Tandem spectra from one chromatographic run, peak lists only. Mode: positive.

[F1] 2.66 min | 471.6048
{"x": [136.059,141.084,152.054,153.064,161.058,216.087,250.131,331.060,348.061,462.098],
 "rel": [100,16,82,15,15,25,15,23,18,15]}

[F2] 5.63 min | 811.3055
{"x": [100.947,184.084,409.158,425.062,425.139,426.141,427.139,427.190,670.638,715.990],
 "rel": [16,14,22,12,100,35,20,13,13,12]}

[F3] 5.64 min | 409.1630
{"x": [83.081,84.081,110.106,145.054,189.163,193.037,278.854,289.102,308.199,409.162],
 "rel": [12,12,12,14,13,12,14,15,11,100]}

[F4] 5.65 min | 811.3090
{"x": [184.071,198.861,316.115,407.169,425.137,426.141,427.132,428.142,576.821,680.958],
 "rel": [5,5,5,6,100,49,12,5,5,5]}

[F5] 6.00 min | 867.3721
{"x": [255.105,257.147,371.138,437.190,453.170,453.258,454.169,455.168,554.808,610.068],
 "rel": [6,5,5,6,100,5,27,23,5,6]}

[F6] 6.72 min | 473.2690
{"x": [129.141,176.987,235.058,302.025,313.272,415.227,433.232,434.231,441.313,455.290],
 "rel": [11,19,10,11,16,19,100,25,13,10]}

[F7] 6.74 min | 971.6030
{"x": [102.089,104.105,106.106,459.257,461.265,496.339,496.398,518.321,519.325,521.327],
 "rel": [12,29,11,18,10,84,14,100,18,17]}

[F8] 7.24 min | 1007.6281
{"x": [102.091,277.207,341.303,341.362,342.312,481.684,482.320,525.393,526.288,570.286],
 "rel": [11,11,100,12,30,12,49,11,46,17]}

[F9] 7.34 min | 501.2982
{"x": [120.963,164.007,184.074,341.305,381.296,443.251,444.251,461.263,462.267,499.375],
 "rel": [5,6,6,7,6,16,6,100,12,5]}

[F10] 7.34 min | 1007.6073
{"x": [184.074,464.305,465.233,482.324,483.321,504.307,524.368,525.379,526.288,527.289],
 "rel": [13,12,12,39,19,34,22,16,100,30]}

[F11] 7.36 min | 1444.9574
{"x": [341.306,421.272,464.308,482.323,483.325,484.336,504.304,512.187,963.637,964.640],
 "rel": [12,12,15,100,35,11,15,9,19,21]}

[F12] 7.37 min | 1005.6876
{"x": [184.072,504.307,506.365,524.370,525.377,526.288,526.378,527.294,546.350,940.608],
 "rel": [5,9,15,100,33,17,5,9,9,5]}

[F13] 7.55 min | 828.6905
{"x": [124.080,184.073,185.074,264.266,630.611,647.700,648.641,649.624,687.657,726.557],
 "rel": [5,100,10,15,13,7,9,6,5,7]}

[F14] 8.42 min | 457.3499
{"x": [116.108,141.040,155.006,168.077,169.081,207.083,379.318,438.340,440.341,457.351],
 "rel": [9,9,10,9,12,9,9,14,10,100]}

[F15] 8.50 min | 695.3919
{"x": [184.070,212.215,260.163,264.264,510.345,525.367,549.374,551.499,655.191,695.393],
 "rel": [22,14,14,15,13,14,13,18,15,100]}

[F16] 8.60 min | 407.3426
{"x": [125.065,133.082,184.072,185.072,224.165,264.266,265.272,387.347,405.335,407.342],
 "rel": [7,5,34,6,8,19,9,6,8,100]}

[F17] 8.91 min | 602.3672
{"x": [228.138,246.147,274.144,292.152,310.161,397.367,398.367,430.214,542.345,602.366],
 "rel": [14,43,29,61,13,17,14,23,23,100]}

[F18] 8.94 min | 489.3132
{"x": [132.093,176.065,213.100,222.178,245.162,317.979,369.333,454.369,487.359,489.313],
 "rel": [12,12,14,12,12,13,13,12,12,100]}

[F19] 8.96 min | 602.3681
{"x": [139.123,228.144,274.143,292.153,397.370,430.217,490.236,491.274,542.344,602.368],
 "rel": [18,21,26,31,17,18,26,17,42,100]}

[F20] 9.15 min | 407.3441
{"x": [86.095,125.001,184.071,206.129,244.210,264.269,265.270,292.302,336.203,336.327],
 "rel": [12,12,100,13,13,18,18,12,12,14]}

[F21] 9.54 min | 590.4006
{"x": [125.061,176.989,184.075,226.875,282.092,309.324,332.261,478.282,587.559,590.399],
 "rel": [17,17,14,14,18,15,15,22,22,100]}

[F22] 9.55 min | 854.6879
{"x": [184.072,191.088,303.991,305.979,670.603,794.609,798.498,850.677,851.676,854.684],
 "rel": [100,27,18,23,18,20,20,24,23,23]}

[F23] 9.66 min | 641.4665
{"x": [216.135,234.147,262.145,278.136,280.155,281.150,298.162,299.168,477.318,478.319],
 "rel": [48,36,25,29,100,22,53,23,32,25]}

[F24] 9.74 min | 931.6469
{"x": [163.075,178.117,230.144,308.989,418.849,474.353,477.318,478.320,723.515,929.586],
 "rel": [17,14,13,13,12,13,100,33,13,15]}

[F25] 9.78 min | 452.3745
{"x": [82.059,104.018,119.089,164.113,189.016,210.111,301.143,301.830,413.267,414.268],
 "rel": [16,17,16,33,28,36,46,16,100,26]}

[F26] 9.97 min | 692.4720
{"x": [184.072,498.348,551.504,611.521,632.448,633.452,689.449,689.514,690.525,692.473],
 "rel": [69,20,27,20,48,46,28,45,22,100]}

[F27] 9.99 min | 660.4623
{"x": [223.143,264.274,266.172,335.194,417.277,487.309,547.340,599.439,600.438,660.464],
 "rel": [32,21,19,20,18,30,20,45,18,100]}

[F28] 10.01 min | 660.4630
{"x": [251.133,382.274,417.270,446.276,547.333,577.454,578.464,599.441,658.615,660.463],
 "rel": [22,16,15,20,17,39,21,29,16,100]}

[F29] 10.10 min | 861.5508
{"x": [415.175,416.181,471.242,472.241,527.301,528.307,563.229,581.238,619.293,637.301],
 "rel": [86,25,73,25,100,32,21,36,23,20]}

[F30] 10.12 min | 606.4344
{"x": [217.121,236.133,264.269,276.157,277.165,322.164,323.167,434.289,604.578,606.435],
 "rel": [13,13,13,36,24,100,39,26,15,21]}

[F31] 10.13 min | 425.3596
{"x": [109.099,159.016,163.143,211.197,330.975,337.177,379.306,407.337,409.219,425.359],
 "rel": [6,6,6,8,7,6,6,10,7,100]}

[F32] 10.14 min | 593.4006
{"x": [149.060,167.071,195.062,213.075,310.304,479.259,481.275,533.379,591.388,593.401],
 "rel": [12,11,13,34,14,12,18,18,43,100]}

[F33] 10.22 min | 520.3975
{"x": [192.050,192.106,232.131,250.144,251.148,260.047,278.172,296.148,321.261,493.250],
 "rel": [11,19,35,100,20,11,15,19,12,12]}

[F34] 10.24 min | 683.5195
{"x": [205.085,233.080,244.131,251.090,269.101,270.102,290.139,308.150,325.165,364.213],
 "rel": [15,20,15,91,100,16,27,58,23,27]}

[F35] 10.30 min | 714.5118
{"x": [86.094,132.096,145.049,184.073,185.075,225.073,251.093,575.501,576.514,577.517],
 "rel": [20,33,14,37,15,33,16,32,19,100]}

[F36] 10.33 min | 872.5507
{"x": [184.071,324.029,331.168,391.206,575.499,703.740,725.557,791.592,869.693,872.548],
 "rel": [23,12,12,16,15,12,17,12,13,100]}

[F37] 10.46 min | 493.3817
{"x": [185.089,253.044,405.329,405.388,406.329,433.323,434.327,451.330,452.344,454.328],
 "rel": [15,13,100,16,29,78,19,27,23,15]}

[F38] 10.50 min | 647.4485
{"x": [146.975,240.183,264.274,282.282,309.325,423.208,517.308,535.326,645.461,647.448],
 "rel": [6,6,8,6,7,7,7,19,8,100]}

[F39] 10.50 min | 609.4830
{"x": [121.061,177.127,202.120,204.138,205.143,248.131,250.145,276.123,277.124,278.130],
 "rel": [33,17,52,83,34,26,19,100,23,17]}

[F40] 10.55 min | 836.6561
{"x": [184.072,215.101,315.086,349.149,669.413,722.480,774.515,780.550,833.540,836.656],
 "rel": [50,13,13,13,15,17,18,34,17,100]}

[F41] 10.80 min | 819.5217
{"x": [184.072,226.948,264.267,283.114,323.114,636.620,759.506,816.554,817.561,819.525],
 "rel": [63,17,15,16,24,17,19,22,17,100]}

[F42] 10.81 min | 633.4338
{"x": [229.191,262.252,297.132,336.292,339.277,510.559,521.309,577.381,631.503,633.435],
 "rel": [16,18,22,14,19,16,37,21,30,100]}

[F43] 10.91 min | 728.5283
{"x": [207.097,235.096,251.090,279.087,280.089,297.096,335.148,337.269,353.159,542.494],
 "rel": [27,22,28,70,52,64,22,28,100,30]}

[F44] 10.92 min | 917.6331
{"x": [116.076,226.949,780.559,782.557,794.600,805.569,854.556,914.592,915.597,917.634],
 "rel": [19,26,20,20,20,19,21,37,82,100]}

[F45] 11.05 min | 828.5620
{"x": [121.065,184.070,295.118,334.166,352.178,374.163,478.326,630.611,771.482,828.561],
 "rel": [8,18,12,32,14,10,8,8,11,100]}

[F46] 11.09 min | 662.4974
{"x": [117.089,123.115,263.738,264.193,264.272,296.187,336.192,339.299,550.364,662.498],
 "rel": [13,13,13,14,20,13,13,14,23,100]}

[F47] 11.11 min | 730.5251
{"x": [164.005,184.072,233.085,239.090,279.085,294.133,297.097,391.282,673.460,730.522],
 "rel": [24,100,30,47,79,34,45,35,35,72]}

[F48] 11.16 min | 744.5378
{"x": [205.087,233.083,251.090,252.092,269.101,603.537,619.521,687.476,742.517,744.536],
 "rel": [15,14,100,15,48,13,13,17,44,46]}

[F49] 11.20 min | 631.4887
{"x": [117.069,207.997,374.413,375.248,485.367,575.317,628.583,629.311,629.478,631.490],
 "rel": [14,14,15,20,13,16,21,14,100,39]}

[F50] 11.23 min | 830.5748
{"x": [101.072,184.070,259.095,264.268,265.067,299.057,334.165,467.262,828.551,830.572],
 "rel": [16,29,32,15,19,16,16,23,31,100]}

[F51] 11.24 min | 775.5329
{"x": [146.981,174.142,184.069,400.238,575.512,604.535,663.416,664.444,721.480,775.532],
 "rel": [15,11,21,11,18,11,19,14,11,100]}

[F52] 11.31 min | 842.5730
{"x": [124.084,302.068,346.173,408.379,597.482,684.650,780.566,783.562,838.651,842.574],
 "rel": [27,23,22,19,23,27,19,22,19,100]}

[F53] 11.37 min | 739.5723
{"x": [101.069,164.005,251.088,269.101,280.155,308.147,309.154,381.221,575.425,739.571],
 "rel": [66,22,51,71,38,100,42,38,20,29]}

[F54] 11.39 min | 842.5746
{"x": [300.164,346.161,347.166,364.172,381.233,477.303,780.551,782.554,840.500,842.572],
 "rel": [6,9,9,5,5,5,5,9,5,100]}

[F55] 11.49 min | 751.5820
{"x": [184.073,302.140,320.148,321.152,338.159,709.386,710.387,711.380,748.535,749.544],
 "rel": [10,11,100,18,14,26,15,12,12,11]}

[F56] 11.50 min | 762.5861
{"x": [123.097,184.072,185.076,517.543,603.527,625.532,683.081,758.554,759.561,762.587],
 "rel": [6,100,10,6,5,8,4,7,10,7]}

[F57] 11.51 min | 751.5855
{"x": [274.144,292.155,302.138,320.151,321.152,338.163,709.383,711.382,748.524,749.537],
 "rel": [12,13,20,100,17,12,11,13,10,10]}

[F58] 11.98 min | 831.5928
{"x": [123.046,146.982,184.075,231.982,307.087,337.105,503.448,762.489,810.178,831.594],
 "rel": [15,15,28,17,17,14,13,14,14,100]}

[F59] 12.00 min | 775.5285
{"x": [166.838,184.069,195.000,223.096,267.086,285.091,286.153,367.769,663.410,775.530],
 "rel": [8,20,9,8,9,9,8,8,8,100]}

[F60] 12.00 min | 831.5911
{"x": [220.059,267.086,280.082,285.090,354.159,543.453,645.471,693.703,769.476,831.595],
 "rel": [13,17,12,20,14,12,17,13,14,100]}

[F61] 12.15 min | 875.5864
{"x": [146.978,305.102,323.113,362.161,379.168,525.455,666.506,872.624,873.630,875.584],
 "rel": [7,8,37,10,10,7,8,31,33,100]}

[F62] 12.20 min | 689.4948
{"x": [89.058,158.971,239.057,242.066,263.060,354.110,521.152,577.365,686.438,689.496],
 "rel": [21,10,19,10,11,11,11,26,13,100]}

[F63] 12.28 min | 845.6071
{"x": [146.982,184.071,233.019,624.497,721.490,780.553,781.554,782.575,842.674,845.612],
 "rel": [21,16,18,15,15,24,17,19,16,100]}

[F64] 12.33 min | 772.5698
{"x": [101.069,164.008,177.061,184.071,195.005,371.212,391.283,392.292,627.529,772.573],
 "rel": [36,22,19,34,22,20,28,19,18,100]}

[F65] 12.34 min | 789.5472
{"x": [164.009,184.071,279.086,297.096,298.097,729.524,730.532,786.584,787.592,789.547],
 "rel": [9,6,11,8,5,11,6,10,9,100]}

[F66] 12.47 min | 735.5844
{"x": [164.005,184.071,185.081,239.061,279.132,391.262,409.266,409.779,697.500,731.579],
 "rel": [23,100,16,21,21,24,17,15,18,16]}

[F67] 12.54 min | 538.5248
{"x": [96.083,133.085,252.268,253.268,264.269,265.271,282.279,283.276,493.430,520.623],
 "rel": [14,11,21,11,100,41,60,14,13,12]}

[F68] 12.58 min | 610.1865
{"x": [239.094,281.055,285.009,299.064,300.064,355.068,356.073,357.069,400.988,401.996],
 "rel": [50,29,50,37,24,100,25,27,26,29]}

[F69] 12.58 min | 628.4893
{"x": [195.866,203.929,313.281,337.836,533.322,559.509,560.501,560.578,561.508,562.510],
 "rel": [17,14,12,14,14,13,100,13,44,42]}

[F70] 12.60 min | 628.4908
{"x": [126.099,133.085,146.978,152.119,165.098,196.151,560.502,561.507,562.507,594.530],
 "rel": [5,5,5,6,5,6,100,45,28,5]}

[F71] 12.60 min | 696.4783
{"x": [133.087,163.071,330.254,342.872,559.491,560.506,560.573,561.510,562.509,694.618],
 "rel": [10,10,10,10,10,100,11,24,13,13]}

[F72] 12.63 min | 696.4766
{"x": [190.122,197.224,299.064,310.127,560.502,561.506,562.506,562.555,640.483,694.637],
 "rel": [5,5,5,5,100,44,18,5,5,10]}

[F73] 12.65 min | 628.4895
{"x": [175.049,269.082,351.121,454.204,518.466,533.134,560.500,561.505,562.506,563.499],
 "rel": [3,3,3,2,3,3,100,43,10,2]}

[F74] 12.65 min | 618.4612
{"x": [58.891,80.947,105.074,224.079,270.993,302.059,429.269,560.503,561.505,616.577],
 "rel": [16,23,13,12,16,13,13,100,37,22]}

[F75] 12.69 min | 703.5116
{"x": [124.996,184.071,185.073,263.234,560.501,561.534,590.875,591.384,592.382,703.512],
 "rel": [8,73,16,8,22,9,10,10,14,100]}

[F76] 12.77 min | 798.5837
{"x": [159.119,204.989,210.084,264.260,313.275,513.241,560.505,602.577,687.457,798.583],
 "rel": [13,15,16,13,16,13,34,22,15,100]}

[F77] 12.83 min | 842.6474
{"x": [184.893,235.099,261.075,279.085,280.092,297.095,298.097,409.221,840.630,842.647],
 "rel": [14,20,13,90,20,100,28,14,29,52]}

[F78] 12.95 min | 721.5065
{"x": [106.946,185.077,463.300,551.316,577.518,578.546,607.385,681.532,685.431,719.489],
 "rel": [10,10,11,9,19,14,12,9,100,13]}

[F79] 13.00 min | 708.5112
{"x": [184.072,495.266,496.272,551.328,552.333,607.391,608.391,609.394,663.453,664.460],
 "rel": [9,40,18,60,32,100,33,18,46,25]}

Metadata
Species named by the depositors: Homo sapiens
MS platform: maXis
Preparation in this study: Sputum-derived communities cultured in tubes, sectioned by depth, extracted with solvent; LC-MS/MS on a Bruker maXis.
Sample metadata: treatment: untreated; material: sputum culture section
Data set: 3D WinCF Tubes
